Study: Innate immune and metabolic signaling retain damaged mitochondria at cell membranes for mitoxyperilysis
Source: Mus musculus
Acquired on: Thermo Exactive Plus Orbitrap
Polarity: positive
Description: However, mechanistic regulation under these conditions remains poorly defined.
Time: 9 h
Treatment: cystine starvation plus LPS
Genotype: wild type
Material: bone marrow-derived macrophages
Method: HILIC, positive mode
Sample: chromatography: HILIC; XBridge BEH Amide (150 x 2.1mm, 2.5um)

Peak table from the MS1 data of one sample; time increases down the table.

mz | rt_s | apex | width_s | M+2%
204.0864 | 1223 | 6.2e5 | 17 | -
181.0283 | 1223 | 6.0e5 | 12 | -
180.9782 | 1223 | 5.8e5 | 12 | -
262.9807 | 1223 | 5.2e5 | 14 | -
222.0967 | 1223 | 3.7e5 | 12 | -
201.1231 | 1223 | 3.5e5 | 14 | -
261.0872 | 1223 | 2.3e5 | 101 | -
708.2529 | 1225 | 2.4e6 | 16 | 8
138.0548 | 1225 | 5.3e5 | 21 | -
546.2023 | 1225 | 4.4e5 | 12 | -
262.1753 | 1225 | 3.7e5 | 14 | -
350.6711 | 1225 | 2.8e5 | 9 | -
384.1488 | 1225 | 2.6e5 | 12 | -
124.9996 | 1225 | 2.3e5 | 52 | -
690.2421 | 1225 | 2.2e5 | 19 | -
155.9740 | 1227 | 8.2e5 | 79 | -
572.6755 | 1227 | 4.7e5 | 14 | -
858.5080 | 1227 | 2.5e5 | 14 | -
272.0168 | 1230 | 8.7e5 | 131 | -
367.1379 | 1230 | 5.4e5 | 33 | -
348.0692 | 1230 | 4.6e5 | 122 | -
197.0006 | 1230 | 3.4e5 | 59 | -
665.6662 | 1230 | 3.0e5 | 9 | -
359.1233 | 1230 | 2.7e5 | 115 | -
178.0585 | 1232 | 9.3e5 | 108 | -
260.1709 | 1232 | 7.9e5 | 16 | -
274.0122 | 1232 | 3.4e5 | 127 | -
222.0287 | 1232 | 3.1e5 | 36 | -
111.0552 | 1232 | 2.5e5 | 115 | -
185.0702 | 1232 | 2.1e5 | 47 | -
308.0901 | 1232 | 2.1e5 | 122 | -
268.1372 | 1234 | 1.0e6 | 12 | -
102.0912 | 1234 | 6.3e5 | 66 | -
704.7241 | 1234 | 2.1e5 | 10 | -
247.1525 | 1237 | 4.8e5 | 17 | -
657.2329 | 1237 | 4.4e5 | 31 | -
429.2209 | 1237 | 3.1e5 | 14 | -
386.1230 | 1237 | 1.8e5 | 98 | -
132.0766 | 1239 | 2.7e5 | 98 | -
272.1709 | 1242 | 1.5e6 | 33 | -
375.2225 | 1242 | 1.3e6 | 10 | -
120.1018 | 1242 | 1.2e6 | 71 | -
297.1523 | 1242 | 8.1e5 | 14 | -
290.1449 | 1242 | 5.5e5 | 26 | -
372.2229 | 1242 | 2.1e5 | 12 | -
484.2756 | 1244 | 1.3e6 | 12 | -
242.6413 | 1244 | 5.9e5 | 12 | -
784.2813 | 1244 | 2.9e5 | 14 | -
204.1339 | 1246 | 2.5e6 | 19 | -
366.1382 | 1246 | 5.5e5 | 17 | -
200.1391 | 1251 | 4.9e5 | 17 | -
262.1130 | 1251 | 2.8e5 | 14 | -
300.6513 | 1251 | 2.0e5 | 17 | -
129.1021 | 1254 | 6.1e5 | 22 | -
147.1126 | 1254 | 4.6e5 | 22 | -
170.1285 | 1254 | 3.5e5 | 84 | -
84.0806 | 1254 | 3.3e5 | 26 | -
219.1467 | 1254 | 3.1e5 | 17 | -
454.2019 | 1256 | 2.3e6 | 10 | -
476.1839 | 1256 | 7.6e5 | 10 | -
796.9034 | 1256 | 3.9e5 | 12 | -
283.1367 | 1258 | 3.5e5 | 14 | -
440.1863 | 1261 | 7.6e5 | 12 | -
346.2073 | 1261 | 3.9e5 | 14 | -
115.1229 | 1263 | 2.0e5 | 34 | -
244.1649 | 1270 | 1.1e6 | 34 | -
110.0712 | 1270 | 9.8e5 | 106 | -
345.0769 | 1270 | 5.0e5 | 75 | -
170.0922 | 1270 | 4.7e5 | 106 | -
792.0734 | 1270 | 3.9e5 | 10 | -
157.0800 | 1270 | 3.9e5 | 110 | -
792.2409 | 1270 | 3.2e5 | 10 | -
108.0555 | 1273 | 2.4e5 | 115 | -
143.1178 | 1275 | 1.9e5 | 182 | -
204.0864 | 1278 | 5.6e5 | 12 | -
312.1769 | 1278 | 3.6e5 | 22 | -
428.0355 | 1278 | 2.9e5 | 110 | -
892.2872 | 1280 | 2.5e6 | 12 | 12
308.6307 | 1280 | 1.9e6 | 10 | -
616.2539 | 1280 | 1.8e6 | 10 | -
870.3048 | 1280 | 1.2e6 | 12 | 11
638.2361 | 1280 | 5.6e5 | 10 | -
138.0549 | 1280 | 4.6e5 | 12 | -
708.2532 | 1280 | 4.2e5 | 10 | -
315.2017 | 1280 | 2.7e5 | 19 | -
222.0968 | 1280 | 2.3e5 | 12 | -
293.6436 | 1282 | 2.3e5 | 10 | -
586.2807 | 1282 | 2.0e5 | 10 | -
142.1225 | 1285 | 1.1e6 | 248 | -
602.2392 | 1285 | 3.5e5 | 10 | -
307.1490 | 1290 | 1.9e5 | 17 | -
510.1933 | 1292 | 3.0e5 | 17 | -
239.1054 | 1297 | 3.2e5 | 127 | -
186.1234 | 1299 | 4.0e5 | 17 | -
284.1708 | 1299 | 3.1e5 | 22 | -
226.1157 | 1302 | 2.0e6 | 17 | -
129.1021 | 1302 | 3.9e5 | 19 | -
382.1808 | 1304 | 6.3e5 | 10 | -
203.2227 | 1307 | 1.7e6 | 15 | -
129.1385 | 1307 | 4.6e5 | 29 | -
138.0548 | 1309 | 6.1e5 | 10 | -
204.0864 | 1309 | 5.9e5 | 10 | -
301.1861 | 1309 | 3.4e5 | 12 | -
186.0757 | 1309 | 2.3e5 | 10 | -
418.1977 | 1312 | 3.3e5 | 10 | -
293.1698 | 1314 | 3.5e5 | 10 | -
250.0928 | 1319 | 1.0e6 | 41 | -
544.2344 | 1319 | 7.6e5 | 10 | -
461.7140 | 1319 | 6.8e5 | 10 | -
320.0777 | 1319 | 6.4e5 | 39 | -
272.1710 | 1319 | 6.4e5 | 12 | -
298.0959 | 1319 | 6.4e5 | 41 | -
400.1408 | 1319 | 2.4e5 | 43 | -
244.1650 | 1321 | 8.7e5 | 15 | -
396.1966 | 1321 | 5.6e5 | 7 | -
478.7846 | 1321 | 2.3e5 | 12 | -
123.0792 | 1324 | 2.5e6 | 10 | -
297.2778 | 1324 | 1.4e6 | 10 | -
81.0447 | 1324 | 1.1e6 | 12 | -
83.0603 | 1324 | 8.6e5 | 10 | -
139.9878 | 1324 | 6.5e5 | 10 | -
269.2468 | 1324 | 4.5e5 | 10 | -
116.9718 | 1324 | 4.3e5 | 10 | -
98.9612 | 1324 | 3.3e5 | 10 | -
280.9533 | 1324 | 2.4e5 | 36 | -
141.9832 | 1324 | 2.3e5 | 10 | -
112.0504 | 1324 | 1.9e5 | 10 | -
282.1780 | 1326 | 6.0e5 | 10 | -
629.8027 | 1326 | 2.8e5 | 10 | -
205.1543 | 1328 | 2.5e5 | 15 | -
491.1839 | 1331 | 8.3e5 | 10 | -
469.2019 | 1331 | 5.7e5 | 10 | -
309.1646 | 1331 | 3.8e5 | 15 | -
357.2485 | 1333 | 9.8e5 | 12 | -
136.0617 | 1333 | 5.5e5 | 198 | -
164.9297 | 1336 | 8.5e5 | 22 | -
128.9533 | 1336 | 6.8e5 | 22 | -
444.0305 | 1336 | 2.2e5 | 149 | -
142.9479 | 1338 | 9.9e5 | 29 | -
369.2484 | 1338 | 6.8e5 | 12 | -
262.9061 | 1338 | 2.4e5 | 38 | -
183.1102 | 1341 | 6.7e5 | 12 | -
581.1756 | 1341 | 5.1e5 | 10 | -
354.1219 | 1341 | 2.0e5 | 58 | -
305.9481 | 1341 | 2.0e5 | 38 | -
72.0807 | 1343 | 1.0e6 | 19 | -
615.3472 | 1343 | 1.8e5 | 10 | -
263.1342 | 1343 | 1.8e5 | 10 | -
70.0651 | 1345 | 1.5e6 | 9 | -
118.0861 | 1348 | 2.2e6 | 41 | -
189.1343 | 1348 | 1.6e6 | 19 | -
129.1021 | 1348 | 1.2e6 | 19 | -
175.1434 | 1348 | 8.2e5 | 14 | -
289.0526 | 1348 | 3.5e5 | 24 | -
311.0344 | 1348 | 3.1e5 | 24 | -
191.0764 | 1350 | 2.3e6 | 21 | -
158.0922 | 1350 | 2.1e6 | 21 | -
116.0704 | 1350 | 1.3e6 | 24 | -
99.0915 | 1350 | 1.1e6 | 21 | -
133.0970 | 1350 | 7.8e5 | 24 | -
179.0900 | 1350 | 4.5e5 | 26 | -
357.1215 | 1350 | 4.2e5 | 43 | -
157.1082 | 1350 | 3.3e5 | 12 | -
115.0864 | 1350 | 2.5e5 | 24 | -
85.0647 | 1350 | 2.2e5 | 24 | -
359.1630 | 1350 | 2.2e5 | 14 | -
157.1698 | 1352 | 2.7e6 | 48 | -
176.1158 | 1352 | 2.3e6 | 21 | -
102.0912 | 1352 | 1.1e6 | 24 | -
349.2294 | 1352 | 6.8e5 | 17 | -
219.0823 | 1352 | 4.2e5 | 26 | -
128.0704 | 1352 | 3.1e5 | 26 | -
146.0922 | 1352 | 2.8e5 | 33 | -
317.0586 | 1352 | 2.6e5 | 21 | -
258.1920 | 1352 | 2.6e5 | 19 | -
175.1794 | 1352 | 2.4e5 | 26 | -
371.2113 | 1352 | 2.3e5 | 19 | -
70.0651 | 1357 | 2.7e6 | 14 | -
271.2623 | 1357 | 1.7e6 | 10 | -
112.0868 | 1357 | 1.6e6 | 19 | -
129.1133 | 1357 | 4.0e5 | 17 | -
158.1650 | 1357 | 2.1e5 | 104 | -
309.1645 | 1360 | 4.9e5 | 29 | -
476.2766 | 1360 | 2.8e5 | 17 | -
164.1388 | 1360 | 2.8e5 | 21 | -
148.1079 | 1360 | 2.1e5 | 26 | -
175.1804 | 1360 | 1.8e5 | 26 | -
367.1810 | 1362 | 5.5e5 | 33 | -
271.2624 | 1367 | 2.7e6 | 10 | -
179.0925 | 1367 | 1.8e6 | 12 | -
297.2779 | 1367 | 1.1e6 | 10 | -
125.0821 | 1367 | 4.0e5 | 10 | -
99.0552 | 1367 | 3.1e5 | 14 | -
140.0817 | 1367 | 2.6e5 | 10 | -
262.1277 | 1372 | 7.9e5 | 12 | -
163.1079 | 1372 | 4.1e5 | 17 | -
369.1231 | 1372 | 3.0e5 | 17 | -
467.1001 | 1372 | 2.9e5 | 14 | -
509.1942 | 1374 | 7.1e5 | 12 | -
400.6568 | 1374 | 1.9e5 | 24 | -
298.1863 | 1376 | 3.4e5 | 17 | -
123.0799 | 1376 | 2.2e5 | 24 | -
199.0009 | 1384 | 1.1e6 | 63 | 39
140.0017 | 1384 | 6.5e5 | 90 | -
98.0712 | 1388 | 1.6e6 | 12 | -
179.0924 | 1388 | 1.4e6 | 10 | -
85.0395 | 1388 | 4.2e5 | 15 | -
125.0820 | 1388 | 2.8e5 | 15 | -
137.0821 | 1388 | 2.1e5 | 10 | -
135.0793 | 1388 | 1.9e5 | 7 | -
271.2623 | 1391 | 2.3e6 | 10 | -
297.2778 | 1391 | 1.3e6 | 12 | -
163.0774 | 1393 | 1.8e5 | 49 | -
142.9479 | 1396 | 1.1e6 | 87 | -
164.9297 | 1396 | 8.2e5 | 85 | -
179.0924 | 1401 | 8.5e5 | 7 | -
100.0630 | 1401 | 5.7e5 | 10 | -
85.0395 | 1401 | 4.6e5 | 10 | -
72.0681 | 1401 | 4.4e5 | 31 | -
81.0446 | 1401 | 2.4e5 | 10 | -
84.0555 | 1401 | 2.0e5 | 15 | -
111.0915 | 1405 | 8.6e5 | 92 | -
262.9061 | 1408 | 3.5e5 | 68 | -
123.0802 | 1410 | 2.1e5 | 19 | -
72.0681 | 1420 | 2.1e5 | 15 | -
85.0759 | 1427 | 2.7e6 | 92 | -
87.0916 | 1427 | 2.2e6 | 155 | -
101.0708 | 1427 | 1.4e6 | 157 | -
83.0603 | 1427 | 8.1e5 | 203 | -
126.1024 | 1427 | 5.7e5 | 70 | -
128.1180 | 1427 | 3.6e5 | 75 | -
117.0657 | 1427 | 2.5e5 | 107 | -
131.1178 | 1432 | 1.4e6 | 247 | -
113.1072 | 1435 | 2.8e5 | 191 | -
154.9772 | 1437 | 7.6e5 | 167 | -
119.0814 | 1437 | 7.3e5 | 155 | -
103.0865 | 1437 | 5.7e5 | 203 | -
163.0779 | 1439 | 1.9e5 | 80 | -
183.1013 | 1456 | 1.9e5 | 46 | -
171.0995 | 1461 | 2.0e5 | 463 | -
163.1878 | 1473 | 1.8e5 | 63 | -
117.1021 | 1476 | 2.5e5 | 181 | -
157.1334 | 1478 | 2.1e5 | 155 | -
172.9877 | 1481 | 3.1e5 | 157 | -
115.1229 | 1483 | 2.9e5 | 239 | -
72.0444 | 1483 | 1.9e5 | 1166 | -
132.1018 | 1502 | 3.3e5 | 138 | -
100.0756 | 1502 | 2.5e5 | 288 | -
163.1874 | 1517 | 2.0e5 | 65 | -
84.0443 | 1522 | 3.7e5 | 1142 | -
183.1012 | 1522 | 1.9e5 | 15 | -
75.0552 | 1553 | 5.9e5 | 256 | -
163.1877 | 1558 | 2.0e5 | 55 | -
707.2612 | 1563 | 2.0e5 | 46 | -
344.1415 | 1568 | 3.8e5 | 46 | -
685.2791 | 1570 | 1.7e6 | 46 | -
344.1464 | 1570 | 5.1e5 | 46 | -
171.1012 | 1575 | 2.9e5 | 319 | -
114.0661 | 1577 | 3.0e5 | 1115 | -
176.0915 | 1580 | 3.3e5 | 77 | -
263.1455 | 1582 | 3.6e5 | 68 | -
86.0599 | 1584 | 4.3e5 | 1168 | -
342.1358 | 1587 | 2.2e5 | 39 | -
686.2828 | 1589 | 4.0e5 | 51 | -
163.0775 | 1589 | 2.0e5 | 29 | -
163.1878 | 1606 | 1.9e5 | 31 | -
161.0240 | 1621 | 3.7e5 | 51 | -
208.9905 | 1626 | 3.3e5 | 196 | -
141.0909 | 1659 | 5.0e5 | 1123 | -
191.1275 | 1659 | 2.7e5 | 1117 | -
163.0778 | 1659 | 2.0e5 | 188 | -
61.0286 | 1667 | 1.9e5 | 17 | -
72.0807 | 1671 | 2.2e6 | 34 | -
89.1072 | 1671 | 5.9e5 | 53 | -
171.1013 | 1681 | 2.6e5 | 48 | -
71.0291 | 1693 | 2.4e5 | 123 | -
163.0270 | 1703 | 2.8e5 | 89 | -
126.0218 | 1705 | 1.2e6 | 162 | -
143.0188 | 1708 | 1.4e6 | 55 | 14
101.0083 | 1708 | 1.1e6 | 128 | -
245.1228 | 1708 | 6.6e5 | 128 | 17
167.0482 | 1708 | 2.6e5 | 125 | -
161.0294 | 1710 | 2.0e6 | 128 | -
244.1770 | 1717 | 2.0e5 | 1197 | -
165.0507 | 1720 | 1.6e6 | 29 | -
202.0558 | 1720 | 6.0e5 | 89 | -
82.5370 | 1720 | 4.0e5 | 89 | -
163.1873 | 1722 | 2.0e5 | 137 | -
187.1326 | 1724 | 6.5e5 | 1127 | -
169.0856 | 1727 | 3.8e5 | 1139 | -
183.1014 | 1727 | 2.3e5 | 1011 | -
185.1534 | 1727 | 2.2e5 | 1127 | -
136.0756 | 1727 | 1.8e5 | 1195 | -
204.1591 | 1729 | 1.9e5 | 1110 | -
183.0613 | 1732 | 7.8e5 | 118 | -
162.0430 | 1732 | 6.1e5 | 130 | -
82.9976 | 1732 | 4.3e5 | 128 | -
179.0399 | 1732 | 2.6e5 | 89 | -
125.0251 | 1734 | 1.1e6 | 128 | -
161.0462 | 1734 | 4.9e5 | 145 | -
266.0353 | 1734 | 2.2e5 | 121 | -
198.9850 | 1734 | 2.2e5 | 72 | -
201.0718 | 1736 | 1.2e6 | 162 | -
143.0380 | 1736 | 4.9e5 | 159 | -
284.0457 | 1736 | 4.7e5 | 111 | 28
162.0303 | 1736 | 2.6e5 | 157 | -
243.0194 | 1736 | 2.1e5 | 113 | -
185.0486 | 1736 | 1.9e5 | 125 | -
203.0693 | 1736 | 1.8e5 | 176 | -
166.0515 | 1751 | 2.1e5 | 147 | -
111.0803 | 1758 | 4.4e5 | 1123 | -
119.0188 | 1763 | 6.9e5 | 128 | -
263.1455 | 1768 | 1.0e6 | 87 | -
126.1025 | 1782 | 2.1e5 | 135 | -
127.0865 | 1819 | 2.0e5 | 1152 | -
85.0759 | 1821 | 1.3e6 | 111 | -
101.0709 | 1821 | 8.3e5 | 109 | -
163.1880 | 1831 | 1.9e5 | 34 | -
163.1870 | 1867 | 2.0e5 | 34 | -
177.0068 | 1928 | 3.9e5 | 165 | -
116.9858 | 1940 | 5.1e5 | 440 | -
153.0909 | 1945 | 3.3e5 | 1127 | -
154.9772 | 1949 | 2.7e6 | 10 | -
175.9850 | 1949 | 1.9e6 | 15 | -
529.8892 | 1949 | 1.3e6 | 10 | -
172.9877 | 1949 | 1.2e6 | 10 | -
547.9001 | 1949 | 1.0e6 | 10 | -
159.9700 | 1949 | 9.3e5 | 15 | -
177.9804 | 1949 | 7.1e5 | 12 | -
199.0010 | 1949 | 4.8e5 | 36 | -
131.9613 | 1949 | 4.0e5 | 15 | -
139.1228 | 1949 | 3.5e5 | 12 | -
118.1225 | 1949 | 2.9e5 | 219 | -
116.9718 | 1949 | 2.4e5 | 75 | -
565.9099 | 1949 | 2.1e5 | 12 | -
140.0018 | 1964 | 1.8e6 | 165 | -
176.0228 | 1964 | 4.4e5 | 455 | -
180.9781 | 1964 | 2.5e5 | 235 | -
163.1872 | 1964 | 2.0e5 | 56 | -
200.0228 | 1969 | 3.5e5 | 165 | -
261.1002 | 1971 | 2.4e5 | 172 | -
157.0858 | 1988 | 3.1e5 | 1122 | -
155.1065 | 1991 | 5.1e5 | 1142 | -
101.0596 | 1991 | 4.1e5 | 1091 | -
157.1222 | 1993 | 2.6e5 | 1101 | -
259.2049 | 1998 | 5.0e5 | 1154 | -
217.0491 | 1998 | 2.4e5 | 211 | -
158.9964 | 2010 | 7.9e5 | 165 | -
273.2205 | 2030 | 3.2e5 | 1154 | -
169.1220 | 2030 | 2.0e5 | 1127 | -
163.1880 | 2032 | 1.9e5 | 44 | -
161.1171 | 2034 | 1.6e6 | 1200 | -
125.0960 | 2034 | 4.6e5 | 1108 | -
97.0647 | 2034 | 4.1e5 | 1123 | -
143.0702 | 2037 | 2.1e5 | 1079 | -
73.0284 | 2037 | 2.0e5 | 1086 | -
235.1687 | 2042 | 2.4e5 | 1135 | -
167.1063 | 2047 | 2.7e5 | 1147 | -
171.1013 | 2049 | 3.0e5 | 816 | -
99.0803 | 2049 | 2.4e5 | 1093 | -
69.0699 | 2049 | 2.4e5 | 1096 | -
163.1871 | 2069 | 2.0e5 | 41 | -
241.1945 | 2105 | 2.6e5 | 1137 | -
177.1272 | 2110 | 2.2e5 | 1139 | -
209.0957 | 2129 | 2.5e5 | 1091 | -
163.1872 | 2129 | 1.9e5 | 56 | -
127.1116 | 2166 | 2.6e5 | 1123 | -
179.1064 | 2188 | 3.5e5 | 1122 | -
163.1873 | 2190 | 2.0e5 | 34 | -
223.1113 | 2210 | 3.0e5 | 1118 | -
237.2207 | 2210 | 2.4e5 | 926 | -
102.0548 | 2215 | 1.8e6 | 195 | -
145.0970 | 2215 | 4.5e5 | 440 | -
123.0803 | 2227 | 4.0e5 | 1086 | -
81.0698 | 2227 | 3.3e5 | 1103 | -
113.0959 | 2227 | 1.8e5 | 1108 | -
109.1011 | 2229 | 5.8e5 | 1142 | -
119.0854 | 2234 | 8.4e5 | 1098 | -
129.0909 | 2244 | 2.9e5 | 1110 | -
125.0596 | 2244 | 2.6e5 | 1118 | -
104.0705 | 2246 | 2.9e5 | 435 | -
163.0776 | 2251 | 2.1e5 | 117 | -
95.0854 | 2256 | 4.0e5 | 1120 | -
153.1273 | 2259 | 2.3e5 | 1108 | -
87.0440 | 2273 | 1.4e6 | 1193 | -
99.0439 | 2273 | 5.7e5 | 1006 | -
173.1171 | 2273 | 3.8e5 | 1115 | -
139.0752 | 2273 | 3.4e5 | 1127 | -
312.2887 | 2280 | 7.5e5 | 1093 | -
288.2888 | 2283 | 2.0e6 | 724 | -
241.1581 | 2283 | 3.6e5 | 1161 | -
339.3610 | 2283 | 2.0e5 | 772 | -
298.2812 | 2285 | 8.2e5 | 1067 | -
61.0285 | 2288 | 2.5e5 | 10 | -
163.1873 | 2288 | 2.0e5 | 75 | -
139.1116 | 2300 | 3.1e5 | 1105 | -
565.9097 | 2305 | 2.1e5 | 262 | -
127.0752 | 2307 | 4.0e5 | 1118 | -
109.0647 | 2307 | 2.0e5 | 1096 | -
98.9752 | 2317 | 1.8e6 | 165 | -
